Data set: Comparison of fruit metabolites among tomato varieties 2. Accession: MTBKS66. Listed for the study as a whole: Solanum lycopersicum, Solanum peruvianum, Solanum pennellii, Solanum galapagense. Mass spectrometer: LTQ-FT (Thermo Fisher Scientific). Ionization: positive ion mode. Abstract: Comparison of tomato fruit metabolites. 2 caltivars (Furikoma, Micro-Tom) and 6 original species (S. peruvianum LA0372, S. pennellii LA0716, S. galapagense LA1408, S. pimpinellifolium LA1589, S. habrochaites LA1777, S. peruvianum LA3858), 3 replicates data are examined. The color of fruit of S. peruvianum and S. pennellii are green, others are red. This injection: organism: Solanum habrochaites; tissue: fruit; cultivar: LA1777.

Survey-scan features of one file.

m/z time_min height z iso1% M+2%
308.001 41.16 2.3e4 - - -
798.569 41.16 7.5e3 - - -
701.338 41.19 2.6e4 - - -
717.312 41.19 1.9e4 - - -
1149.593 41.19 1.9e4 2 106 -
698.329 41.19 1.7e4 - - -
540.939 41.19 1.3e4 - - -
758.588 41.19 7.9e3 - - -
317.193 41.22 4.8e4 - - -
214.217 41.22 4.5e4 - - -
679.356 41.22 4.0e4 - - -
249.206 41.25 2.7e4 - - -
317.201 41.25 1.0e4 - - -
214.217 41.28 8.5e4 1 16 -
949.556 41.28 3.5e4 1 67 -
382.030 41.28 2.0e4 - - -
811.402 41.28 1.4e4 - - -
379.043 41.28 9.0e3 - - -
965.553 41.31 5.7e4 1 62 -
867.476 41.31 5.2e4 1 45 -
1018.598 41.34 7.8e4 1 55 -
255.243 41.34 7.8e4 - - -
983.563 41.34 3.0e4 - - -
947.540 41.34 2.9e4 1 61 34
142.098 41.34 2.2e4 - - -
885.488 41.34 1.9e4 - - -
965.523 41.34 1.2e4 - - -
1253.536 41.34 1.0e4 - - -
609.241 41.34 7.0e3 - - -
293.211 41.37 3.5e4 - - -
697.483 41.37 1.8e4 - - -
513.395 41.37 1.7e4 - - -
541.617 41.37 9.4e3 - - -
380.042 41.37 6.6e3 - - -
610.305 41.37 6.1e3 - - -
1119.692 41.37 5.9e3 - - -
416.317 41.37 5.6e3 - - -
934.650 41.39 9.4e3 - - -
345.282 41.42 9.7e3 - - -
760.573 41.42 9.2e3 - - -
308.001 41.45 2.0e4 - - -
760.443 41.48 1.5e4 - - -
545.946 41.48 1.1e4 - - -
810.384 41.48 8.1e3 - - -
698.487 41.51 8.4e3 - - -
198.185 41.51 7.2e3 - - -
224.186 41.51 6.2e3 - - -
540.604 41.54 1.8e4 - - -
719.440 41.57 1.9e4 - - -
143.118 41.60 1.0e4 - - -
249.206 41.63 3.1e4 - - -
273.243 41.63 1.8e4 - - -
309.999 41.63 1.7e4 - - -
434.327 41.63 8.6e3 - - -
541.275 41.63 6.5e3 - - -
717.424 41.66 3.6e4 - - -
818.415 41.66 1.4e4 - - -
770.471 41.69 7.3e4 1 43 -
637.360 41.69 2.2e4 - - -
772.588 41.69 1.3e4 - - -
812.425 41.69 5.6e3 - - -
266.233 41.75 3.0e4 - - -
309.998 41.79 2.1e4 - - -
253.086 41.79 1.2e4 - - -
784.571 41.79 5.1e3 - - -
338.342 41.82 6.9e4 1 21 -
327.272 41.82 1.3e4 - - -
782.552 41.82 1.1e4 - - -
311.995 41.82 1.0e4 - - -
377.046 41.82 8.1e3 - - -
610.214 41.82 6.8e3 - - -
308.001 41.85 2.1e4 - - -
726.509 41.88 1.3e4 - - -
1118.686 41.88 1.0e4 - - -
917.625 41.90 5.2e3 - - -
513.395 41.93 4.2e4 1 37 -
309.998 41.93 2.0e4 - - -
1123.642 41.93 1.4e4 - - -
685.482 41.93 1.2e4 - - -
835.515 41.93 8.5e3 - - -
758.464 41.93 6.6e3 - - -
557.458 41.96 5.8e4 - - -
279.232 41.96 4.9e4 - - -
381.036 41.96 3.1e4 - - -
142.098 42.00 1.3e4 - - -
469.348 42.00 9.2e3 - - -
376.050 42.00 6.5e3 - - -
376.023 42.00 6.4e3 - - -
1253.535 42.02 1.3e4 - - -
818.415 42.02 1.1e4 2 103 -
379.043 42.02 8.9e3 - - -
416.316 42.02 6.3e3 - - -
610.304 42.02 5.7e3 - - -
812.547 42.06 1.8e4 - - -
1120.733 42.09 1.5e4 - - -
810.382 42.09 1.1e4 - - -
810.938 42.09 1.0e4 - - -
235.176 42.09 9.5e3 - - -
541.274 42.09 7.8e3 3 159 -
965.554 42.12 4.6e4 1 74 -
1000.589 42.12 2.6e4 - - -
745.559 42.15 9.7e3 - - -
309.998 42.21 2.5e4 - - -
143.118 42.21 1.1e4 - - -
770.572 42.21 1.0e4 - - -
876.564 42.21 7.9e3 - - -
336.254 42.24 2.7e4 - - -
295.225 42.24 2.4e4 - - -
573.453 42.24 1.5e4 - - -
529.390 42.24 1.0e4 - - -
380.040 42.24 8.9e3 - - -
609.240 42.24 7.5e3 - - -
607.458 42.26 5.6e4 1 28 -
589.448 42.26 3.4e4 - - -
607.513 42.26 3.2e4 - - -
279.232 42.26 2.3e4 - - -
313.238 42.26 2.2e4 - - -
759.556 42.26 1.7e4 - - -
967.037 42.26 1.5e4 - - -
377.280 42.26 1.4e4 - - -
876.585 42.29 1.4e4 1 84 -
818.416 42.29 1.2e4 - - -
253.086 42.29 1.2e4 - - -
1102.664 42.29 7.4e3 - - -
756.557 42.32 1.5e4 - - -
786.586 42.32 8.9e3 - - -
540.957 42.32 7.1e3 - - -
708.491 42.35 2.5e4 - - -
788.548 42.35 1.2e4 - - -
291.196 42.38 1.4e4 - - -
198.185 42.38 1.1e4 - - -
1101.664 42.38 9.7e3 - - -
382.030 42.41 1.8e4 - - -
878.543 42.41 1.0e4 - - -
813.551 42.41 1.0e4 - - -
249.206 42.44 2.0e4 - - -
377.037 42.44 1.4e4 - - -
540.604 42.47 1.5e4 - - -
540.621 42.47 1.1e4 - - -
811.402 42.47 8.8e3 - - -
810.886 42.50 1.3e4 - - -
828.541 42.53 3.1e4 - - -
664.465 42.53 2.9e4 - - -
142.098 42.53 1.5e4 - - -
717.423 42.57 2.8e4 - - -
818.917 42.57 1.2e4 - - -
345.283 42.57 9.2e3 - - -
810.384 42.60 1.4e4 - - -
345.227 42.63 2.0e4 - - -
541.616 42.63 1.4e4 - - -
422.301 42.63 1.0e4 - - -
317.195 42.66 6.5e4 - - -
309.998 42.66 2.4e4 - - -
338.342 42.66 2.1e4 - - -
540.603 42.66 1.3e4 - - -
620.440 42.71 2.5e4 - - -
611.276 42.71 6.8e3 - - -
693.372 42.77 2.4e4 - - -
236.187 42.77 6.0e3 - - -
710.383 42.79 2.0e4 - - -
317.199 42.79 1.7e4 - - -
378.020 42.79 1.1e4 - - -
731.328 42.82 1.9e4 - - -
381.036 42.85 3.6e4 - - -
308.001 42.85 2.8e4 - - -
470.359 42.85 2.2e4 - - -
744.556 42.85 2.2e4 - - -
376.050 42.85 9.8e3 - - -
235.170 42.87 6.7e4 - - -
872.543 42.87 6.3e4 1 41 -
856.546 42.87 4.3e4 1 53 -
309.998 42.87 2.9e4 - - -
715.354 42.87 2.7e4 - - -
1141.665 42.87 2.0e4 - - -
379.043 42.87 1.2e4 - - -
1139.619 42.90 8.2e3 - - -
376.042 42.92 6.1e4 - - -
540.605 42.92 1.9e4 - - -
610.306 42.92 1.4e4 - - -
422.307 42.95 6.5e4 - - -
518.324 42.95 3.3e4 - - -
249.206 42.95 3.1e4 - - -
610.297 42.95 2.7e4 - - -
1031.595 42.95 2.3e4 - - -
401.177 42.95 2.2e4 - - -
547.456 42.95 1.8e4 - - -
820.500 42.95 1.5e4 - - -
1104.623 42.97 6.0e4 1 69 -
782.571 42.97 5.1e4 1 52 -
859.746 42.97 3.5e4 1 79 -
780.558 42.97 3.3e4 1 66 -
760.589 42.97 3.0e4 1 69 -
1366.853 42.97 2.8e4 - - -
469.333 42.97 1.8e4 - - -
1101.663 42.97 1.5e4 - - -
758.507 42.97 1.5e4 - - -
808.588 42.97 9.6e3 - - -
808.630 42.99 3.4e4 1 36 -
382.030 42.99 2.7e4 - - -
1125.692 42.99 2.6e4 - - -
1070.864 42.99 1.8e4 - - -
770.575 42.99 1.6e4 - - -
380.043 42.99 1.3e4 - - -
609.301 43.02 3.5e4 - - -
309.999 43.02 3.3e4 - - -
381.037 43.02 3.2e4 - - -
308.001 43.02 3.1e4 - - -
811.402 43.02 1.6e4 - - -
1030.590 43.04 2.8e4 - - -
756.560 43.04 1.7e4 - - -
311.995 43.04 1.2e4 - - -
378.039 43.07 7.0e4 - - -
469.355 43.07 7.0e4 - - -
1102.701 43.07 4.6e4 - - -
423.310 43.07 1.8e4 - - -
469.348 43.07 1.8e4 - - -
609.240 43.07 1.6e4 - - -
836.542 43.12 1.8e4 - - -
309.998 43.15 2.6e4 - - -
1118.690 43.15 8.4e3 - - -
295.227 43.17 6.6e4 - - -
316.286 43.20 1.8e4 - - -
818.417 43.20 1.3e4 - - -
295.224 43.20 8.0e3 - - -
228.233 43.23 6.9e4 - - -
540.940 43.28 1.2e4 - - -
239.212 43.28 1.1e4 - - -
236.186 43.28 5.9e3 - - -
299.259 43.31 5.6e4 - - -
269.259 43.31 5.5e4 - - -
522.358 43.31 1.7e4 - - -
376.022 43.31 8.9e3 - - -
540.622 43.34 9.5e3 - - -
818.417 43.48 9.3e3 - - -
1119.684 43.48 7.1e3 - - -
937.566 43.51 1.6e4 - - -
377.047 43.51 1.1e4 - - -
379.040 43.54 7.9e4 - - -
777.547 43.54 2.3e4 - - -
654.513 43.54 1.4e4 - - -
811.403 43.54 1.3e4 - - -
810.939 43.54 9.6e3 - - -
775.520 43.57 2.2e4 1 55 -
614.501 43.57 6.3e3 - - -
938.599 43.60 8.4e4 - - -
903.506 43.60 2.9e4 - - -
488.273 43.60 2.3e4 2 55 -
235.175 43.60 1.0e4 - - -
541.274 43.60 7.9e3 - - -
975.551 43.68 1.3e4 - - -
775.556 43.71 1.2e4 - - -
613.473 43.74 4.1e4 1 34 -
939.601 43.74 2.4e4 - - -
615.492 43.74 2.0e4 - - -
613.496 43.74 1.7e4 - - -
540.938 43.74 1.0e4 - - -
810.385 43.74 8.8e3 - - -
1118.733 43.77 4.6e4 - - -
228.233 43.77 2.6e4 - - -
938.570 43.77 1.5e4 - - -
1118.688 43.77 1.2e4 - - -
1120.735 43.77 1.1e4 - - -
937.546 43.77 9.7e3 - - -
1102.667 43.77 6.7e3 - - -
956.565 43.79 8.1e3 - - -
854.532 43.85 2.2e4 - - -
760.561 43.85 9.6e3 - - -
308.001 43.88 3.3e4 - - -
808.576 43.88 2.4e4 - - -
376.043 43.91 6.4e4 - - -
811.924 43.91 2.7e4 - - -
954.593 43.91 1.9e4 1 59 -
759.605 43.91 1.5e4 - - -
818.918 43.91 1.2e4 - - -
236.182 43.91 1.2e4 - - -
771.577 43.91 1.1e4 - - -
610.262 43.91 1.0e4 - - -
786.609 43.94 6.2e4 1 62 -
547.457 43.94 5.9e4 - - -
1070.864 43.94 4.3e4 1 87 -
860.748 43.94 2.1e4 - - -
853.147 43.94 1.9e4 - - -
469.348 43.94 1.9e4 - - -
614.476 43.94 1.3e4 - - -
376.050 43.94 1.3e4 - - -
609.301 43.97 4.4e4 1 32 -
859.748 43.97 3.9e4 1 59 -
308.001 43.97 3.4e4 - - -
1367.881 43.97 2.6e4 - - -
401.178 43.97 2.3e4 - - -
810.887 43.97 9.9e3 - - -
758.601 43.99 3.3e4 - - -
309.999 43.99 2.4e4 - - -
761.594 43.99 1.7e4 - - -
758.618 43.99 1.2e4 - - -
1101.698 44.02 7.9e4 - - -
784.590 44.02 6.6e4 1 41 -
780.559 44.02 6.1e4 1 49 -
1366.853 44.02 3.6e4 1 87 -
276.197 44.02 3.2e4 - - -
796.534 44.02 2.6e4 - - -
783.576 44.02 2.2e4 - - -
610.297 44.02 2.1e4 - - -
379.035 44.02 2.1e4 - - -
533.304 44.02 1.8e4 - - -
327.272 44.02 1.7e4 - - -
378.020 44.02 1.2e4 - - -
610.215 44.02 1.2e4 - - -
744.559 44.05 2.2e4 - - -
759.557 44.08 8.0e4 - - -
770.573 44.08 2.4e4 - - -
611.277 44.08 1.3e4 - - -
736.497 44.10 7.3e4 - - -
540.605 44.10 2.0e4 - - -
1123.642 44.10 1.5e4 - - -
378.039 44.16 6.5e4 1 15 -
309.999 44.16 3.1e4 - - -
696.420 44.16 1.3e4 - - -
540.622 44.16 9.5e3 - - -
1119.684 44.16 7.1e3 - - -
380.029 44.19 4.0e4 - - -
249.206 44.19 2.1e4 - - -
470.359 44.19 2.1e4 - - -
253.086 44.19 1.5e4 - - -
685.483 44.19 1.1e4 - - -
810.438 44.19 1.1e4 - - -
540.938 44.21 1.3e4 - - -
736.477 44.21 1.3e4 - - -
239.212 44.21 9.5e3 - - -
760.561 44.24 1.3e4 - - -
609.240 44.24 8.5e3 - - -
376.051 44.27 4.9e3 - - -
380.041 44.30 1.2e4 - - -
752.409 44.33 1.7e4 - - -
737.499 44.35 3.6e4 - - -
724.415 44.35 1.8e4 - - -
317.196 44.38 2.7e4 - - -
539.635 44.38 1.2e4 - - -
819.493 44.38 1.1e4 - - -
810.453 44.38 8.6e3 - - -
854.531 44.41 1.8e4 - - -
802.493 44.41 1.0e4 - - -
610.261 44.41 7.9e3 - - -
236.178 44.44 6.1e3 - - -
1101.662 44.47 1.0e4 - - -
266.233 44.49 2.1e4 - - -
249.206 44.49 1.9e4 - - -
540.604 44.49 1.4e4 - - -
810.437 44.49 1.2e4 - - -
205.195 44.52 1.4e4 - - -
325.322 44.52 1.2e4 - - -
284.295 44.58 1.5e4 - - -
1102.666 44.58 7.2e3 - - -
308.001 44.61 2.6e4 - - -
1124.647 44.61 7.2e3 - - -
266.233 44.64 2.0e4 - - -
877.613 44.69 1.6e4 - - -
284.295 44.72 1.7e4 - - -
1367.857 44.72 1.2e4 - - -
378.020 44.72 7.3e3 - - -
610.214 44.72 6.5e3 - - -
818.417 44.75 1.3e4 - - -
325.322 44.78 3.5e4 1 17 -
540.604 44.78 1.6e4 - - -
284.295 44.84 2.2e4 - - -
378.039 44.87 5.5e4 - - -
876.611 44.87 2.9e4 - - -
522.357 44.87 2.8e4 1 27 -
513.395 44.87 1.6e4 - - -
609.240 44.87 8.8e3 - - -
1120.737 44.87 8.6e3 - - -
685.483 44.87 8.2e3 - - -
609.313 44.87 8.2e3 - - -
759.621 44.87 5.6e3 - - -
541.618 44.90 1.4e4 - - -
308.001 44.94 2.3e4 - - -
745.559 44.94 6.9e3 - - -
757.562 44.94 5.7e3 - - -
345.283 44.97 1.2e4 - - -
376.050 44.97 8.2e3 - - -
548.435 45.03 8.4e3 - - -
540.940 45.06 9.6e3 - - -
1101.499 45.06 4.8e3 - - -
345.227 45.12 6.6e4 1 23 -
394.323 45.12 1.1e4 - - -
758.619 45.12 9.0e3 - - -
610.305 45.12 8.3e3 - - -
724.415 45.18 6.0e4 1 32 -
279.160 45.24 2.9e4 - - -
309.998 45.26 2.5e4 - - -
821.510 45.30 4.1e4 1 38 -
723.435 45.30 3.4e4 1 47 -
803.498 45.33 8.3e4 1 42 -
705.425 45.33 6.2e4 1 40 -
785.488 45.33 2.5e4 - - -
877.476 45.33 1.8e4 - - -
861.504 45.33 1.7e4 - - -
856.522 45.33 1.4e4 - - -
235.175 45.33 5.0e3 - - -
697.485 45.36 1.9e4 - - -
